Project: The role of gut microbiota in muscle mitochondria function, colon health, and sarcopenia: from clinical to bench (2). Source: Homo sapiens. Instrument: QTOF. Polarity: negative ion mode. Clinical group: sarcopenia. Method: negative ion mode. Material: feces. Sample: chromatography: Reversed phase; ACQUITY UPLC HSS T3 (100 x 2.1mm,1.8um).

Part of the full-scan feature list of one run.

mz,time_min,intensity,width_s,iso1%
260.077,0.84,2.6e3,3,-
132.030,0.84,1.9e3,3,-
172.062,0.84,1.9e3,4,-
103.040,0.84,1.5e3,3,-
115.004,0.84,1.5e3,3,-
73.030,0.84,1.2e3,2,-
96.969,0.84,2.9e4,6,-
87.009,0.84,4.3e3,3,-
175.025,0.84,3.8e3,3,-
110.985,0.84,3.6e3,3,-
184.072,0.84,2.1e3,2,-
85.030,0.84,2.0e3,3,-
259.022,0.84,1.8e3,3,-
133.015,0.84,1.5e3,3,-
191.056,0.84,1.4e3,2,-
140.083,0.84,1.3e3,2,-
323.098,0.84,1.3e3,3,-
290.088,0.84,1.3e3,5,-
177.040,0.84,1.2e3,3,-
78.960,0.85,7.3e4,4,-
204.087,0.85,6.2e3,2,-
124.991,0.85,4.8e3,2,-
139.007,0.85,4.5e3,3,-
147.030,0.85,2.5e3,2,-
128.072,0.85,2.1e3,3,-
252.064,0.85,1.4e3,2,-
188.056,0.86,1.1e4,3,7
144.066,0.86,1.5e3,3,-
197.068,0.86,1.1e3,3,-
135.031,0.87,1.7e3,4,-
111.020,0.87,1.4e3,3,-
201.025,0.89,1.0e4,2,18
343.036,0.89,3.0e3,2,-
204.000,0.89,1.6e3,2,-
178.959,0.89,1.6e3,2,-
176.981,0.89,1.3e3,2,-
346.011,0.89,1.2e3,2,-
217.003,0.89,4.8e3,3,-
189.957,0.89,1.7e3,13,-
151.026,0.90,1.9e3,6,-
219.978,0.90,1.0e3,4,-
89.025,0.92,3.6e3,6,-
61.989,0.92,1.7e3,9,-
146.966,0.94,2.9e3,7,-
139.051,0.99,1.0e3,3,-
249.978,1.02,1.7e3,13,-
221.847,1.08,1.4e3,5,-
255.822,1.08,1.2e3,11,-
257.819,1.08,1.1e3,5,-
197.808,1.10,1.4e4,2,-
195.811,1.10,1.2e4,2,-
160.842,1.10,8.8e3,3,-
162.840,1.10,7.7e3,2,-
199.805,1.10,5.8e3,2,-
164.836,1.10,2.0e3,2,-
176.837,1.11,1.5e3,2,-
96.961,1.12,1.4e5,3,-
79.958,1.12,5.9e3,4,-
122.025,1.12,2.9e3,2,-
204.087,1.12,2.3e3,2,-
188.056,1.13,2.0e4,2,7
135.031,1.13,1.5e4,2,4
180.067,1.13,4.8e3,3,10
98.957,1.13,3.7e3,4,-
78.035,1.13,2.7e3,2,-
144.066,1.13,2.1e3,2,-
111.020,1.13,2.1e3,2,-
128.036,1.13,1.5e3,3,-
92.026,1.13,1.4e3,2,-
151.026,1.13,3.1e4,2,4
108.020,1.13,1.4e3,3,-
155.046,1.14,2.3e3,2,-
160.044,1.14,1.9e3,3,-
243.062,1.14,1.4e3,3,-
279.038,1.14,1.2e3,3,-
168.047,1.18,2.9e3,3,-
131.035,1.19,1.1e3,4,-
175.025,1.20,1.3e4,4,-
130.088,1.20,9.1e3,3,7
157.014,1.20,5.3e3,4,8
87.046,1.20,1.4e3,4,-
287.161,1.23,1.2e3,3,-
77.055,1.23,1.0e4,4,7
121.045,1.24,5.6e4,4,4
283.882,1.24,5.1e3,4,9
245.909,1.24,4.9e3,4,8
281.886,1.24,4.4e3,4,-
102.028,1.24,3.5e3,4,-
240.995,1.24,1.4e3,4,-
117.020,1.25,4.0e3,4,-
127.871,1.25,1.4e3,10,-
241.884,1.26,1.0e3,5,-
125.874,1.27,1.7e3,46,-
254.070,1.28,2.8e3,3,-
267.074,1.29,9.5e3,3,10
135.031,1.29,1.0e3,4,-
204.981,1.37,1.5e3,7,-
103.040,1.40,1.5e3,5,-
215.887,1.54,1.9e3,5,-
492.182,1.54,1.3e3,6,-
217.884,1.54,1.3e3,5,-
181.037,1.59,2.3e3,5,-
197.032,1.60,1.1e3,5,-
221.851,1.63,2.7e3,25,-
173.082,1.67,1.3e3,4,-
131.035,1.72,7.6e3,4,6
87.045,1.73,4.9e3,4,-
277.897,1.74,1.5e3,4,-
117.056,1.75,2.8e4,4,4
241.920,1.75,3.6e3,4,12
279.894,1.75,1.7e3,4,-
164.072,1.81,2.9e4,3,7
147.045,1.82,1.6e3,4,-
189.957,1.83,1.4e3,91,-
122.894,1.83,1.1e3,59,-
165.042,1.86,1.1e4,3,6
286.002,1.88,2.2e3,7,22
143.865,1.89,2.6e3,158,-
141.868,1.90,4.1e3,157,-
103.921,1.94,1.2e3,67,-
249.978,1.95,1.8e3,92,-
144.045,2.01,1.2e3,6,-
87.046,2.03,2.8e3,4,-
131.035,2.04,4.8e3,4,8
218.103,2.06,4.1e3,3,-
297.084,2.07,1.4e3,3,-
201.889,2.13,1.0e3,30,-
219.852,2.17,3.3e3,46,-
221.850,2.17,2.8e3,61,-
229.155,2.19,1.7e3,4,-
253.120,2.23,1.9e3,3,-
413.098,2.26,1.4e3,3,-
160.041,2.27,8.3e4,3,6
206.046,2.27,4.6e4,3,8
178.051,2.27,1.0e4,3,8
162.056,2.27,6.2e3,4,9
159.032,2.27,3.7e3,4,-
117.035,2.27,2.8e3,3,11
366.870,2.27,2.0e3,3,-
364.871,2.27,1.7e3,3,-
222.040,2.27,1.5e3,3,-
132.046,2.27,1.2e3,4,-
135.045,2.27,1.2e3,3,-
241.108,2.31,1.3e3,3,-
195.053,2.32,3.0e4,3,6
211.047,2.32,3.2e3,3,-
180.029,2.32,1.9e3,3,-
184.062,2.32,1.6e3,3,-
208.113,2.36,5.9e3,3,12
203.083,2.38,2.8e3,3,13
117.056,2.39,5.1e3,4,-
145.051,2.41,1.4e3,3,-
131.071,2.41,1.3e3,15,-
198.033,2.43,4.2e3,3,-
200.030,2.43,1.6e3,3,-
144.045,2.54,1.1e3,5,-
93.035,2.55,1.0e3,4,-
123.045,2.56,2.0e4,3,6
121.029,2.56,5.9e3,3,-
291.899,2.56,1.8e3,3,-
165.020,2.56,1.7e3,4,-
325.860,2.56,1.7e3,3,-
327.858,2.56,1.5e3,3,-
293.896,2.56,1.2e3,3,-
122.036,2.56,1.2e3,3,-
162.839,2.56,6.5e3,212,-
225.076,2.57,3.0e3,3,-
163.076,2.57,1.3e3,3,-
207.066,2.57,1.1e3,3,-
101.025,2.58,1.1e3,3,-
241.071,2.65,1.6e3,3,-
257.139,2.68,4.0e3,3,14
167.071,2.69,1.9e3,3,-
157.087,2.70,4.2e3,3,10
225.076,2.76,2.2e3,3,-
223.061,2.76,2.1e3,3,-
137.061,2.79,3.2e4,3,7
181.051,2.79,2.9e4,3,6
341.892,2.79,4.7e3,3,13
226.035,2.79,2.3e3,3,-
363.108,2.79,2.2e3,2,-
95.051,2.79,1.7e3,3,-
345.885,2.79,1.2e3,3,-
151.040,2.79,1.1e3,3,-
287.023,2.98,3.1e3,4,16
183.083,3.04,9.0e4,3,6
139.092,3.04,5.6e3,3,13
343.923,3.04,2.1e3,3,-
345.920,3.04,1.7e3,3,-
268.059,3.04,1.4e3,3,-
137.025,3.04,1.3e3,4,-
303.031,3.04,1.1e3,3,-
93.035,3.04,1.1e3,4,-
182.076,3.05,1.9e3,3,-
305.914,3.06,1.7e3,3,-
307.911,3.06,1.0e3,3,-
181.050,3.07,8.6e3,3,11
135.046,3.07,6.4e3,3,7
229.098,3.08,3.1e3,3,14
159.066,3.08,2.1e3,3,-
179.035,3.08,1.0e3,4,-
87.046,3.09,8.1e4,3,2
151.040,3.11,3.7e3,3,-
109.030,3.11,1.9e3,4,-
313.878,3.11,1.5e3,3,-
311.881,3.11,1.5e3,3,-
399.038,3.12,2.1e3,4,-
107.051,3.12,1.7e3,3,-
143.071,3.19,1.4e3,50,-
245.013,3.23,1.4e3,4,-
285.171,3.24,8.8e4,2,9
321.147,3.24,1.2e4,2,13
446.011,3.24,5.3e3,2,15
348.166,3.24,4.2e3,2,16
410.034,3.24,2.9e3,2,25
450.005,3.24,1.3e3,2,-
231.069,3.24,1.2e3,3,-
571.347,3.24,1.2e3,2,-
61.989,3.25,3.4e3,3,-
405.119,3.25,1.1e3,3,-
305.070,3.27,2.5e4,3,9
327.052,3.27,1.0e3,3,-
269.102,3.31,1.6e3,2,-
207.066,3.34,1.2e4,3,9
369.904,3.34,1.9e3,3,-
367.908,3.34,1.8e3,3,-
307.085,3.34,2.3e3,3,13
131.071,3.35,1.6e3,3,-
377.135,3.38,2.3e3,3,22
131.071,3.44,1.7e3,3,-
313.071,3.51,2.3e3,4,19
269.082,3.51,1.2e3,4,-
315.086,3.52,1.8e3,4,24
190.051,3.53,8.4e4,3,8
146.062,3.53,3.2e4,3,7
243.124,3.53,1.6e4,3,9
144.045,3.53,4.1e3,3,10
350.892,3.53,1.8e3,2,-
352.888,3.53,1.4e3,3,-
287.023,3.53,1.2e3,4,-
116.051,3.53,1.2e3,3,-
310.000,3.53,1.1e3,3,-
131.038,3.54,2.4e3,3,-
128.051,3.54,1.2e3,2,-
275.027,3.54,1.1e3,3,-
209.046,3.55,2.1e3,10,-
229.144,3.56,1.1e3,3,-
159.066,3.58,3.5e4,3,5
115.077,3.58,6.6e3,3,7
321.904,3.58,1.3e3,3,-
285.929,3.58,1.2e3,9,-
285.171,3.59,1.3e3,4,-
119.053,3.63,1.8e3,24,-
207.066,3.65,8.6e3,3,11
331.930,3.65,2.8e3,3,-
333.928,3.65,1.5e3,3,-
367.907,3.65,1.4e3,3,-
369.904,3.65,1.3e3,3,-
243.124,3.66,1.7e3,3,-
205.050,3.66,1.2e3,3,-
163.076,3.66,1.1e3,3,-
165.056,3.67,2.2e3,3,-
321.145,3.68,1.8e3,3,-
145.087,3.69,3.3e3,21,-
227.129,3.69,2.4e3,3,-
241.108,3.71,5.8e3,3,12
173.082,3.77,4.1e3,3,-
165.056,3.79,1.1e3,4,-
175.043,3.82,1.8e3,3,-
259.024,3.84,1.2e3,9,-
257.009,3.85,1.5e4,9,-
283.155,3.85,2.3e3,3,-
301.165,3.87,1.8e3,3,-
209.082,3.88,1.7e3,3,-
258.012,3.88,1.6e3,10,-
157.087,3.90,1.1e3,25,-
217.108,3.91,1.8e3,3,-
313.071,3.92,3.0e3,4,20
164.836,3.93,1.9e3,214,-
187.037,3.93,1.0e3,3,-
165.056,3.94,1.9e5,3,6
121.066,3.94,1.8e4,3,6
160.842,3.94,7.6e3,213,-
325.897,3.94,7.4e3,4,11
119.051,3.94,6.5e3,3,11
331.118,3.94,6.1e3,2,18
402.155,3.94,3.6e3,4,23
106.043,3.94,3.1e3,3,-
210.041,3.94,2.8e3,3,-
329.890,3.94,1.9e3,4,-
455.982,3.94,1.9e3,3,-
250.033,3.94,1.5e3,3,-
285.005,3.94,1.3e3,3,-
247.058,3.94,1.1e3,4,-
223.014,3.94,1.1e3,4,-
457.980,3.94,1.1e3,3,-
98.067,4.00,9.0e4,3,4
156.072,4.00,7.1e4,3,6
112.082,4.00,6.8e3,3,7
316.913,4.00,2.5e3,3,-
318.910,4.00,2.3e3,3,12
238.074,4.00,1.0e3,4,-
241.049,4.00,1.0e3,3,-
155.065,4.01,2.3e3,4,-
97.060,4.02,3.1e3,3,-
329.102,4.04,1.3e3,4,-
195.066,4.05,1.9e3,3,-
240.051,4.05,1.2e3,3,-
398.123,4.07,2.2e3,3,24
146.061,4.07,1.8e3,4,-
204.067,4.08,6.4e4,3,8
220.061,4.08,1.4e4,3,9
328.931,4.08,2.3e3,3,18
174.056,4.08,1.8e3,4,-
423.118,4.08,1.8e3,3,22
116.050,4.08,1.5e3,2,-
125.874,4.08,1.4e3,5,-
236.056,4.08,1.3e3,3,-
363.098,4.08,1.2e3,3,-
265.046,4.08,1.2e3,4,-
421.103,4.08,1.2e3,4,39
130.066,4.08,1.1e3,4,-
190.051,4.08,1.1e3,4,-
132.046,4.08,1.1e3,4,-
144.045,4.08,6.8e3,4,9
158.061,4.08,6.6e3,3,12
128.051,4.08,2.4e3,4,15
249.051,4.08,1.9e3,4,19
349.119,4.08,1.4e3,3,29
592.202,4.10,2.3e3,3,29
313.071,4.10,1.7e3,4,19
193.050,4.10,1.3e3,3,-
357.061,4.11,2.2e3,4,23
101.061,4.12,1.1e4,3,5
400.139,4.13,2.0e3,5,24
335.161,4.14,1.1e3,4,-
609.181,4.15,1.4e3,3,32
201.802,4.15,1.1e3,146,-
402.155,4.16,1.9e3,5,26
523.326,4.21,2.9e3,3,36
499.281,4.21,1.8e3,3,21
526.300,4.21,1.6e3,3,-
101.061,4.28,2.5e4,3,5
165.041,4.28,1.8e3,2,-
289.905,4.28,1.7e3,3,-
291.902,4.28,1.2e3,3,-
243.030,4.31,2.0e3,9,20
165.072,4.33,2.3e4,3,10
121.082,4.33,1.6e4,3,7
243.124,4.33,1.6e3,3,-
164.066,4.33,1.2e3,3,-
197.808,4.34,1.1e4,368,-
241.014,4.38,1.1e3,8,-
157.087,4.39,2.3e3,29,-
235.000,4.41,2.3e4,3,8
278.990,4.41,2.1e4,3,12
174.997,4.41,4.8e3,3,9
245.139,4.41,1.8e3,3,-
248.979,4.41,1.2e3,4,-
323.974,4.41,1.0e3,3,-
187.098,4.42,1.4e4,3,8
150.002,4.42,2.2e3,3,-
125.097,4.42,1.3e3,3,-
173.082,4.42,1.1e3,3,-
235.139,4.48,6.7e3,3,11
381.191,4.48,1.1e3,3,-
121.029,4.50,4.1e3,3,8
241.145,4.51,1.3e3,3,-
243.030,4.53,3.4e3,5,15
381.101,4.53,1.3e3,3,-
241.014,4.54,1.7e3,5,24
195.811,4.55,9.6e3,354,-
194.928,4.56,1.2e3,74,-
389.123,4.57,2.0e3,3,20
159.102,4.60,5.5e3,24,-
91.056,4.61,1.1e4,3,6
271.191,4.61,5.5e3,2,12
317.150,4.62,8.1e3,3,14
245.139,4.63,7.1e3,3,10
389.123,4.68,2.0e3,3,28
689.284,4.72,2.1e3,5,38
591.318,4.72,5.1e4,4,23
589.302,4.72,3.3e4,5,27
654.312,4.72,4.6e3,5,33
627.291,4.72,1.6e3,5,31
687.269,4.72,1.4e3,6,38
283.118,4.72,1.2e3,5,-
652.297,4.73,3.1e3,5,36
243.124,4.73,2.7e3,3,-
257.129,4.74,1.7e3,3,-
317.150,4.75,3.0e3,3,18
199.097,4.75,2.3e3,4,-
551.175,4.75,1.0e3,3,-
339.108,4.77,1.4e3,3,-
221.844,4.80,4.3e3,117,-
319.165,4.81,3.3e3,3,17
138.020,4.89,1.2e3,15,-
297.134,4.91,2.2e3,2,-
201.113,4.91,2.0e3,3,-
461.985,4.92,1.2e3,3,-
